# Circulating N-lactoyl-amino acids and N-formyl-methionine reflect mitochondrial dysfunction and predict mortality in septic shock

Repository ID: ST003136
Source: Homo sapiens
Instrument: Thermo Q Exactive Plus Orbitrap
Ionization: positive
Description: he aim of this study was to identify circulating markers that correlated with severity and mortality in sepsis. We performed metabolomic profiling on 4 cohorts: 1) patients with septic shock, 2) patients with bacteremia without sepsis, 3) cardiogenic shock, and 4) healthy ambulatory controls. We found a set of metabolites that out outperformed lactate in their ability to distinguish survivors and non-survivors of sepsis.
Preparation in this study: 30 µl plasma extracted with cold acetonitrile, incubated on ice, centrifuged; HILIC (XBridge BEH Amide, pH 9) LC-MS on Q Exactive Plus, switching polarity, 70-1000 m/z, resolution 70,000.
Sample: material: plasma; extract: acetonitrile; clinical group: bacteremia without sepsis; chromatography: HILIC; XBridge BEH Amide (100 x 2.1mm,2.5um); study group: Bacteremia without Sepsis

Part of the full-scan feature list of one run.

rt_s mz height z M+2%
313 180.069 5.2e4 - -
313 122.071 4.6e4 - -
313 124.039 4.6e4 - -
313 87.055 4.2e4 - -
313 153.066 4.1e4 - -
314 230.096 8.0e5 - -
314 259.005 3.0e5 - -
314 197.053 2.7e5 - -
314 276.070 1.8e5 - -
314 288.087 1.1e5 - -
314 302.093 1.1e5 - -
314 96.922 9.7e4 - -
314 101.071 9.0e4 - -
314 314.147 3.9e4 - -
314 126.066 3.8e4 - -
314 291.087 3.7e4 - -
314 225.145 3.6e4 - -
316 252.078 7.6e5 1 -
316 146.092 5.4e5 - -
316 191.103 4.5e5 - -
316 344.134 4.3e5 - -
316 366.116 3.9e5 - -
316 359.124 3.3e5 - -
316 372.136 3.2e5 - -
316 307.026 3.1e5 - -
316 396.039 2.9e5 - -
316 313.046 2.7e5 - -
316 202.069 2.5e5 - -
316 132.077 2.0e5 - -
316 240.061 1.9e5 - -
316 111.055 1.5e5 - -
316 208.089 1.2e5 - -
316 210.073 1.2e5 - -
316 289.071 1.1e5 - -
316 419.116 8.6e4 - -
316 306.030 6.9e4 - -
316 261.077 6.8e4 - -
316 73.076 4.8e4 - -
316 431.164 3.9e4 - -
316 255.101 3.5e4 - -
317 245.150 8.6e5 1 -
317 212.999 6.4e5 - -
317 280.091 4.9e5 - -
317 413.141 4.6e5 - -
317 350.154 3.7e5 - -
317 156.077 3.2e5 - -
317 271.092 3.1e5 - -
317 74.096 3.1e5 - -
317 334.139 2.8e5 - -
317 147.113 2.4e5 - -
317 81.045 2.0e5 - -
317 249.085 1.9e5 - -
317 258.109 1.8e5 - -
317 190.107 1.3e5 - -
317 224.095 1.2e5 - -
317 139.050 1.2e5 - -
317 349.073 1.0e5 - -
317 265.105 1.0e5 - -
317 112.051 8.3e4 - -
317 227.139 8.0e4 - -
317 324.115 6.8e4 - -
317 243.134 6.7e4 - -
317 136.037 6.2e4 - -
317 312.050 5.8e4 - -
317 136.062 5.4e4 - -
317 152.071 4.9e4 - -
317 76.076 4.5e4 - -
318 90.055 7.9e5 - -
318 114.092 7.9e5 1 -
318 191.018 7.6e5 - -
318 267.120 4.6e5 - -
318 233.063 4.1e5 - -
318 221.113 3.7e5 - -
318 337.064 3.3e5 - -
318 252.143 2.9e5 2 -
318 75.055 2.7e5 - -
318 215.139 2.6e5 - -
318 245.160 2.4e5 - -
318 235.079 2.3e5 - -
318 359.046 2.3e5 - -
318 100.076 2.0e5 - -
318 157.097 1.6e5 - -
318 128.071 1.6e5 - -
318 255.145 1.5e5 - -
318 194.102 1.4e5 - -
318 227.103 1.3e5 - -
318 503.279 1.2e5 - -
318 110.071 1.2e5 - -
318 170.092 1.1e5 - -
318 203.102 9.7e4 - -
318 172.072 6.3e4 - -
318 97.076 4.5e4 - -
318 173.129 3.9e4 - -
318 155.070 3.8e4 - -
318 93.022 3.5e4 - -
319 295.129 8.9e5 - -
319 417.198 7.1e5 1 -
319 346.222 6.6e5 - -
319 146.081 4.2e5 - -
319 267.109 3.0e5 - -
319 230.186 1.8e5 - -
319 323.000 5.1e4 - -
319 88.022 3.6e4 - -
320 194.118 4.9e5 - -
320 344.207 4.8e5 - -
320 117.066 4.5e5 - -
320 93.065 3.3e5 - -
320 279.048 2.5e5 - -
320 143.082 2.1e5 - -
320 224.043 1.7e5 - -
320 175.144 1.3e5 - -
320 131.082 9.7e4 - -
320 187.144 7.1e4 - -
320 98.071 6.4e4 - -
322 375.098 2.4e5 - -
322 159.077 1.0e5 - -
323 282.903 3.2e5 - -
323 162.899 2.5e5 - -
323 78.956 2.3e5 - -
323 476.744 1.9e5 - -
323 378.786 1.8e5 - -
323 370.754 1.3e5 - -
324 179.982 7.2e5 - -
324 256.982 5.8e5 - -
324 242.079 4.8e5 - -
324 263.003 4.5e5 - -
324 165.967 4.3e5 - -
324 166.951 3.3e5 - -
324 340.056 2.8e5 - -
324 169.961 2.4e5 - -
324 768.694 2.1e5 - -
324 232.074 1.9e5 - -
324 138.947 1.8e5 - -
324 84.911 1.8e5 - -
324 94.928 1.7e5 - -
324 414.762 1.6e5 - -
324 314.845 1.5e5 - -
324 402.098 1.3e5 - -
324 219.947 1.2e5 - -
324 276.908 1.1e5 - -
324 246.946 7.3e4 - -
325 428.796 4.0e5 - -
325 557.080 3.9e5 - -
325 220.942 2.9e5 - -
325 375.936 2.3e5 - -
325 634.760 1.5e5 - -
325 180.966 1.4e5 - -
325 528.771 1.4e5 - -
325 476.763 1.2e5 - -
325 342.924 1.0e5 - -
325 212.956 8.3e4 - -
326 176.867 5.7e5 - -
326 121.923 4.9e5 - -
326 109.917 3.2e5 - -
326 136.995 3.2e5 - -
326 98.926 2.2e5 - -
326 784.705 2.1e5 - -
326 735.715 2.1e5 - -
326 430.794 2.1e5 - -
326 770.693 1.9e5 - -
326 668.259 1.8e5 - -
326 748.764 1.4e5 - -
326 552.809 1.4e5 - -
326 136.071 1.2e5 - -
326 137.818 9.2e4 - -
326 86.909 8.8e4 - -
326 176.902 8.5e4 - -
326 378.805 7.6e4 - -
328 584.815 9.4e5 - -
328 472.786 9.3e5 - -
328 138.920 8.4e5 - -
328 960.691 8.3e5 1 87
328 630.782 7.6e5 - -
328 220.902 6.9e5 - -
328 512.874 5.9e5 - -
328 920.756 5.4e5 - -
328 532.806 5.4e5 - -
328 274.910 4.8e5 - -
328 294.880 4.7e5 - -
328 570.762 4.4e5 - -
328 610.851 4.4e5 - -
328 715.749 4.3e5 - -
328 736.715 4.2e5 - -
328 617.771 4.1e5 - -
328 804.672 3.9e5 - -
328 376.806 3.6e5 - -
328 806.669 3.5e5 - -
328 432.851 3.5e5 - -
328 786.701 3.5e5 - -
328 670.758 3.4e5 - -
328 608.718 3.3e5 - -
328 814.724 3.2e5 1 -
328 706.695 3.2e5 1 63
328 638.738 3.1e5 - -
328 835.689 3.1e5 - -
328 785.702 3.1e5 - -
328 696.780 3.0e5 - -
328 632.759 2.8e5 - -
328 514.872 2.8e5 - -
328 434.830 2.5e5 - -
